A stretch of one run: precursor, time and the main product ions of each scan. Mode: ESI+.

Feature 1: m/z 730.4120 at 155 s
+++, above 30% of base peak: 183.1451 211.1455 342.1277 413.1689. ++, 5-30%: 129.1010 141.0691 171.1143 181.0967 195.0767 199.0758 199.1071 201.1203 212.1584 213.0852 214.0853 240.1325 241.0822 244.1284 282.1813 283.1830 294.1797 316.1151 320.1927 333.1532 343.1290 355.1487 355.2274 360.1360 385.1744 386.1986 473.2120 481.2935 562.2879 569.3947 583.8391 584.3436.

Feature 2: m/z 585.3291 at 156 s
+++, above 30% of base peak: 129.1007 230.0764 300.1892. ++, 5-30%: 141.1026 143.0430 143.1174 168.0750 169.0957 171.0742 181.0791 185.0555 186.0848 202.0817 203.1354 212.0666 212.1381 213.0519 228.1329 230.1491 231.0794 236.1326 254.1485 272.1592 282.1455 298.1379 299.1683 301.1936 326.1330 343.1584 344.1590 382.2102 383.1972 400.2199 428.2852 529.3341 568.3564.

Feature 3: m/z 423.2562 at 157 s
+++, above 30% of base peak: 117.0653 129.1016 130.0865 130.1038 145.0591 147.1123 157.1335 173.1269 185.1280 199.1059 201.1238 202.1259 226.1171 256.1612 260.1964 272.1592 331.2348. ++, 5-30%: 120.0799 127.0841 143.0799 155.1140 159.1114 175.1184 178.1009 181.0859 183.1089 187.1041 216.0500 223.1509 244.1294 254.1473 273.1704 305.1499 325.1828 343.2017 402.2680.

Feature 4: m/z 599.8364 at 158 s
+++, above 30% of base peak: 127.0850 129.1076 155.0788 169.1313 198.0862 217.0796 240.0971 248.1579 261.1223 313.1593 330.1639 361.2487 413.2030 492.7982 498.2910 506.2480 526.2816. ++, 5-30%: 126.0509 141.0664 143.1173 145.0587 156.0794 197.1300 216.1408 226.1165 252.0972 266.1821 284.1576 298.1420 381.2167 395.1865 397.2212 411.2374 414.2100 443.7617 492.2920.

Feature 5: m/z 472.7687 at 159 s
+++, above 30% of base peak: 169.1322 175.1173 197.1277 428.2604 429.2627. ++, 5-30%: 101.0703 116.0685 120.0784 131.1160 143.1170 158.0916 171.1118 172.1051 173.0883 186.0903 190.1186 201.1177 203.1144 215.1117 217.1327 230.1259 231.1120 232.1151 232.1399 242.1474 243.1484 245.1268 245.1638 248.1363 254.1505 259.1052 259.1740 276.1324 331.2091 410.2477 411.2347.

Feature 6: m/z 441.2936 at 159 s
+++, above 30% of base peak: 143.1181 171.1118 172.1054 182.0927 200.1027 226.1512 244.1637 284.1959. ++, 5-30%: 101.0687 129.1014 131.1188 136.0730 141.0998 147.1133 155.0819 159.0963 166.0876 169.1309 173.1280 175.1185 197.1283 198.1468 199.1773 201.1246 208.0951 209.0774 213.1583 242.1516 245.1699 255.1519 282.1465 295.1780 299.1711 354.2128 357.2480 375.7376.

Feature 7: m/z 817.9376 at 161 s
+++, above 30% of base peak: 183.1461 213.0851 241.0808 282.1832 283.1899 342.1299 360.1442 413.1666 431.1763 444.2456 612.3323. ++, 5-30%: 199.1036 211.1423 216.2320 259.0913 282.2230 298.1417 300.1881 324.1217 332.1485 345.1558 360.1897 361.1386 365.2183 414.1706 426.2314 432.1820 454.2604 462.2632 466.2330 480.2816 602.8553 603.3519 613.3430 622.0283 712.3478.

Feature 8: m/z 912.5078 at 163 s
+++, above 30% of base peak: 106.0513 252.1345 285.0218 351.2058 624.9534 625.9549 626.9501 627.9531 628.9510 680.3647 793.4442 912.5083. ++, 5-30%: 140.0172 155.0811 156.0113 184.0753 212.1409 224.1332 266.1137 267.0054 294.1805 294.9892 323.2094 358.9962 377.0450 487.9531 489.9582 549.2678 622.9521 625.3671 629.1762 629.9560 630.9599 642.9617 662.3535 794.4533.

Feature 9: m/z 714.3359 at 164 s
+++, above 30% of base peak: 120.0790 136.0733 187.1412 215.1356 280.1267 284.1187 397.2045 486.2494. ++, 5-30%: 156.0048 177.1016 184.0755 205.0964 214.1131 216.1432 221.0887 227.1721 249.3041 263.1290 285.0172 285.1230 286.1728 288.1299 296.1581 297.1476 300.1551 315.1621 319.1359 350.1393 369.2113 378.1930 398.2081 431.2141 487.2531 500.2048 564.2693 612.2974.

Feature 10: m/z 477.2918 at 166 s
+++, above 30% of base peak: 155.0757 199.1745 227.1683 284.1156. ++, 5-30%: 115.0807 126.0477 129.0988 130.0812 141.0632 147.1077 179.0408 184.1456 187.0656 195.0945 200.1752 211.1369 215.1332 218.1425 228.1064 228.1660 243.1244 254.1382 256.1210 285.1184 300.1467 310.1269 313.1494 331.2256 332.2196 352.1883 358.9747 369.2033 397.1961 398.2008 440.2364 452.2200.

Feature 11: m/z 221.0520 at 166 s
+++, above 30% of base peak: 108.0636 185.0763 186.0846. ++, 5-30%: 65.0749 88.9744 107.0568 108.0418 109.0699 119.0488 123.0794 130.0016 133.0614 137.0713 138.0435 138.9933 142.1039 143.0562 145.0574 158.0660 159.0733 161.0867 163.1088 167.9567 168.0453 169.0569 169.9549 179.9955 184.0649 185.9696 186.0026 187.0845 202.0115 203.9765 214.0363 219.0369 221.0511.

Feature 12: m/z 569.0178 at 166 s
+++, above 30% of base peak: 156.0066 285.0125. ++, 5-30%: 108.0414 157.0086 286.0156 287.0101. +, below 5%: 92.0455 130.0128 158.0034 219.0378 288.0107.

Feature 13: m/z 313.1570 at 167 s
+++, above 30% of base peak: 205.0365. ++, 5-30%: 106.0196 107.0866 111.0452 111.0907 121.0612 121.0998 122.0291 125.0915 128.9763 131.0820 133.0736 144.0578 160.1264 163.0068 165.0817 170.0703 171.1122 178.0562 181.0800 183.0623 184.0824 189.0864 190.8920 201.0790 206.0388 209.0920 216.9950 235.0344 237.0260 239.1216 246.2029 255.1246 259.0576 284.9910 311.1668.

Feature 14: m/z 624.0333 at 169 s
+++, above 30% of base peak: 622.0289. ++, 5-30%: 540.0046. +, below 5%: 269.9358 289.9435 290.9264 291.9366 331.9526 351.9567 393.9699 413.9774 415.9727 455.9861 475.9908 477.9888 541.0060 558.0159 624.0320.

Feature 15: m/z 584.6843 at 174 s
+++, above 30% of base peak: 101.0690 110.0706 130.0840 147.1107 155.0788 167.0795 197.1261 215.1379 218.1491 225.1200 256.1298 284.1245 331.2372. ++, 5-30%: 133.0850 170.1172 183.1141 197.0626 199.0629 199.1770 201.1223 209.0905 211.1480 227.1788 229.1546 239.1226 244.1518 308.1820 311.9728 323.2020 351.1483 362.1545 381.7350 391.2309 397.2086 517.2942 548.1572.

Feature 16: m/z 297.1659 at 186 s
+++, above 30% of base peak: 207.9897 238.0005. ++, 5-30%: 97.9919 103.0739 117.9589 121.9517 123.0804 124.9882 125.0976 134.0937 139.1094 140.9996 149.0942 152.0004 153.0350 157.0969 165.9586 170.8987 177.1209 179.9947 180.0215 180.1122 181.9936 183.0560 198.0048 199.0040 209.9893 218.1503 223.1079 225.9998 237.0114 237.1032 239.0016 239.0279 239.9977 256.0060.

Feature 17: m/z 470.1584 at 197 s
+++, above 30% of base peak: 222.0210 268.0262 324.0890. ++, 5-30%: 114.0900 177.0298 196.9008 223.0178 224.0176 227.0320 238.0695 239.0755 239.1097 249.0683 269.0284 270.0297 275.1140 276.0949 278.0859 279.0946 289.8191 292.1180 294.0405 294.1329 295.1333 307.1570 322.1135 349.1247 350.1054 351.2301 359.2516 395.3228 470.1553. +, below 5%: 110.0539 180.1042 221.0931 395.1181.

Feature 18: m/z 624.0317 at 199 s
+++, above 30% of base peak: 622.0289. ++, 5-30%: 477.9876 540.0057. +, below 5%: 269.9353 287.9464 289.9424 290.9250 311.9452 329.9571 331.9528 351.9580 353.9545 393.9706 413.9753 415.9719 455.9851 457.9817 475.9914 478.9833 541.0070 558.0156 624.0352.

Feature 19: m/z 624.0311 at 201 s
+++, above 30% of base peak: 622.0289. ++, 5-30%: 540.0042. +, below 5%: 289.9415 291.9364 329.9568 331.9522 351.9573 393.9698 413.9764 415.9707 455.9853 457.9814 475.9930 477.9886 478.9887 541.0076 558.0157 624.0326.

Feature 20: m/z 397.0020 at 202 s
+++, above 30% of base peak: 204.0312 220.0256. ++, 5-30%: 115.9544 129.0751 134.0338 136.9317 138.9734 141.0533 143.0587 169.0610 180.0988 193.0842 201.0676 203.9044 205.0374 206.0282 210.9442 215.1045 221.0315 222.0228 223.0261 231.0572 241.0703 243.1341 247.0427 247.9778 249.8815 259.0898 266.9557 267.9907 269.9895 274.9491 281.1040 321.2126 325.1490 336.2315.

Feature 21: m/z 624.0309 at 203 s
+++, above 30% of base peak: 622.0292. ++, 5-30%: 477.9882 540.0051 558.0159. +, below 5%: 269.9369 274.9316 287.9499 289.9421 290.9252 331.9526 351.9571 353.9525 393.9688 395.9635 413.9761 415.9719 455.9877 457.9832 475.9916 541.0073 624.0320.

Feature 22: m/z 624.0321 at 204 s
+++, above 30% of base peak: 622.0288. ++, 5-30%: 477.9886 540.0050. +, below 5%: 125.9898 287.9458 289.9415 290.9274 329.9569 331.9534 351.9590 353.9552 393.9691 395.9644 413.9748 415.9707 455.9869 457.9831 475.9920 541.0069 558.0158 624.0334.

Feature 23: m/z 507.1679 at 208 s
+++, above 30% of base peak: 133.0637 189.0206 207.0318 225.0416 243.0541 375.1118. ++, 5-30%: 106.0312 110.9754 131.0837 139.0075 143.0855 190.0293 193.1587 203.1191 225.0863 244.0648 245.1166 261.0645 263.1264 282.0699 283.0677 285.1309 294.0815 304.0710 314.0666 349.0466 354.0526 357.1015 358.0967 359.0968 361.0675 376.1135 409.0234 450.6941 452.0581 489.2764.

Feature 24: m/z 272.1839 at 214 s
+++, above 30% of base peak: 128.1070 169.0864 197.0778. ++, 5-30%: 65.9551 95.1206 105.0733 107.0842 109.0664 109.1003 129.1061 133.0703 139.0554 142.0815 146.0059 147.1153 152.1484 153.0887 155.0678 155.0926 158.1550 160.0530 161.1009 167.9748 171.0338 177.0229 179.0698 181.1172 188.0652 207.9608 216.1115 217.1334 224.0824 228.8957 233.1406 247.0770 255.0866.

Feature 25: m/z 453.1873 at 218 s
+++, above 30% of base peak: 453.1861. ++, 5-30%: 95.0876 109.0967 111.0465 120.0885 121.1035 138.1357 150.1104 179.1104 182.0368 183.0667 192.9599 195.0947 198.0256 198.1188 207.0333 213.0223 237.1472 239.1707 254.1858 256.0972 260.1435 267.0790 286.0110 295.1836 307.0070 310.8677 313.2239 314.2168 323.1441 323.2412 328.1110 362.6956 394.1142 415.1163 430.1996.

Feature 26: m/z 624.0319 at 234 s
+++, above 30% of base peak: 622.0292. ++, 5-30%: 477.9877 540.0051 558.0145. +, below 5%: 245.9360 269.9373 287.9456 289.9445 290.9252 329.9584 331.9522 333.9478 349.9626 351.9586 393.9707 395.9618 413.9745 415.9716 455.9855 457.9871 475.9928 478.9824 541.0061 622.1236 624.0327.

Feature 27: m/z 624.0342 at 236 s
+++, above 30% of base peak: 622.0289. ++, 5-30%: 477.9876 540.0045. +, below 5%: 125.9907 269.9341 274.9301 289.9427 290.9263 291.9356 311.9462 331.9524 351.9586 373.9621 393.9712 413.9741 415.9721 455.9872 457.9800 475.9922 478.9914 541.0072 558.0151 559.0173 624.0322.

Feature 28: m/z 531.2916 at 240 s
+++, above 30% of base peak: 277.1394 278.1433. ++, 5-30%: 92.0020 110.0685 140.0135 153.0890 171.0026 171.0494 196.1456 209.0315 212.0253 229.1411 233.9791 252.9071 262.1480 271.1225 281.2039 299.1208 333.2202 348.0743 353.9511 356.1985 363.2183 363.8815 367.0508 368.0722 385.1253 396.0622 430.0719 432.6687 433.0782 435.0121 436.0783 439.1930 467.2680 469.7679.

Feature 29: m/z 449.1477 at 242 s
+++, above 30% of base peak: 175.0119 337.0225 393.0856. ++, 5-30%: 125.0954 133.0718 141.0679 145.1114 147.1142 148.0451 151.0166 163.0149 188.9660 239.0517 250.1801 338.0271 355.0398 387.1997 394.0922 395.1016 447.2968. +, below 5%: 133.0048 159.0751 169.0716 184.1118 207.0933 216.9833 220.0362 236.0944 257.1960 277.2185 278.2493 292.0834 311.9975 326.1498 341.2951 343.2043.

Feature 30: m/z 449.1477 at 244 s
+++, above 30% of base peak: 337.0237 393.0849. ++, 5-30%: 163.0148 175.0161 338.0264 394.0869. +, below 5%: 105.0732 106.0742 129.0706 133.0644 137.0469 141.0701 147.1138 151.0150 161.1312 169.0742 181.0246 184.9975 207.0690 209.0402 212.7525 221.0369 221.9955 227.0482 228.0425 239.0439 244.7828 254.9816 260.9889 287.3237 293.9726 307.0109 339.0226 355.0360 362.0970 395.0890.

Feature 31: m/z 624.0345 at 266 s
+++, above 30% of base peak: 622.0286. ++, 5-30%: 477.9881 540.0050. +, below 5%: 267.9413 289.9421 290.9247 331.9539 351.9586 353.9556 393.9691 411.9799 413.9793 415.9698 455.9866 457.9854 475.9932 541.0091 558.0151 559.0189 624.0329.

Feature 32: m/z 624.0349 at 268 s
+++, above 30% of base peak: 622.0290. ++, 5-30%: 477.9877 540.0049 558.0166. +, below 5%: 269.9356 289.9428 311.9462 331.9536 333.9502 351.9583 373.9656 393.9691 413.9763 415.9700 455.9852 457.9842 475.9913 478.9876 541.0071 624.0308.

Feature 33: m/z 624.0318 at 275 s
+++, above 30% of base peak: 622.0290. ++, 5-30%: 477.9877 540.0044 558.0157. +, below 5%: 267.9430 289.9422 290.9260 331.9513 351.9576 371.9645 373.9604 393.9683 413.9757 415.9690 455.9866 475.9941 478.9937 541.0082 624.0319.

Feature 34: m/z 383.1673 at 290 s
+++, above 30% of base peak: 175.0153 331.1289. ++, 5-30%: 107.0798 123.0421 147.1147 151.0766 181.0251 193.0225 204.8938 221.0585 227.0454 231.0774 236.9931 267.0307 275.0671 303.1951 313.2102 322.1775 374.8228. +, below 5%: 56.0456 101.0557 134.9052 148.9730 157.1020 166.0611 181.1570 214.9998 215.0435 230.9819 231.0116 233.0560 240.0354 243.0712 250.9150 271.1196 323.0522.

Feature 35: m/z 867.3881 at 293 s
+++, above 30% of base peak: 437.1937 453.1719 455.1691. ++, 5-30%: 98.9902 110.0999 136.0575 184.0796 185.1356 208.0701 241.1331 251.1591 263.1631 300.1740 383.2339 393.2273 399.1742 426.1979 438.1961 449.1430 451.2603 454.1653 454.1927 465.1268 491.1479 492.3068 524.1712 540.0944 565.2859 575.1876 594.8998 595.5739 604.5348 605.5340 614.0571 644.0483 708.1051.

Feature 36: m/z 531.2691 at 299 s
+++, above 30% of base peak: 118.0850 119.0837. ++, 5-30%: 93.0722 107.0825 117.0687 120.0870 129.0517 133.0620 135.0790 157.0988 189.9935 263.1233 274.1469. +, below 5%: 56.9432 91.0525 104.0551 104.1111 111.0397 115.0893 135.1024 136.0831 181.9806 185.0115 188.9401 193.9651 220.1203 247.1317 261.1070 263.2095 300.1064 311.1848 319.0855 344.1485 480.2794 489.1326 508.2596.

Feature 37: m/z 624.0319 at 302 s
+++, above 30% of base peak: 622.0291. ++, 5-30%: 540.0059. +, below 5%: 245.9360 269.9363 287.9466 289.9418 290.9272 329.9596 331.9537 351.9584 393.9700 413.9767 415.9717 455.9880 475.9931 477.9890 541.0090 558.0154 624.0328.

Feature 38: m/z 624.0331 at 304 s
+++, above 30% of base peak: 622.0291. ++, 5-30%: 477.9874 540.0049. +, below 5%: 269.9358 289.9424 329.9561 331.9540 333.9514 351.9583 373.9660 391.9742 393.9694 395.9654 413.9752 415.9724 455.9862 457.9824 475.9932 478.9877 541.0067 558.0168 624.0316.

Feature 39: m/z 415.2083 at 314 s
+++, above 30% of base peak: 119.0858 184.0725. ++, 5-30%: 107.0921 111.0425 115.0517 115.1434 118.0734 120.0881 124.9975 129.0503 133.0648 135.0807 136.0829 144.9894 153.0916 158.0751 181.0258 186.0725 197.9875 207.0361 208.9023 214.9589 224.0112 240.0323 244.1488 256.2661 265.2664 267.1410 301.1237 307.8856 317.9951 321.2171 331.2096 340.2201 365.8752 395.1373.

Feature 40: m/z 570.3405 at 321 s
+++, above 30% of base peak: 184.0722 313.2720. ++, 5-30%: 98.9872 101.0557 104.1084 109.0985 145.1020 155.0107 159.1088 162.9989 181.1035 185.0742 239.2399 247.0211 254.0309 256.0892 257.2449 261.0309 263.0631 274.1095 275.1670 285.1850 290.1511 297.1031 299.1109 306.0713 312.1136 313.3283 376.6994 401.2779 421.6917 429.4707 445.9008 478.3203 482.4069 526.1830.

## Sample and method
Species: Homo sapiens
Mass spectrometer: maXis
Sample: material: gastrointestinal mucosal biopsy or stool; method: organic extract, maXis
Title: Human dataset
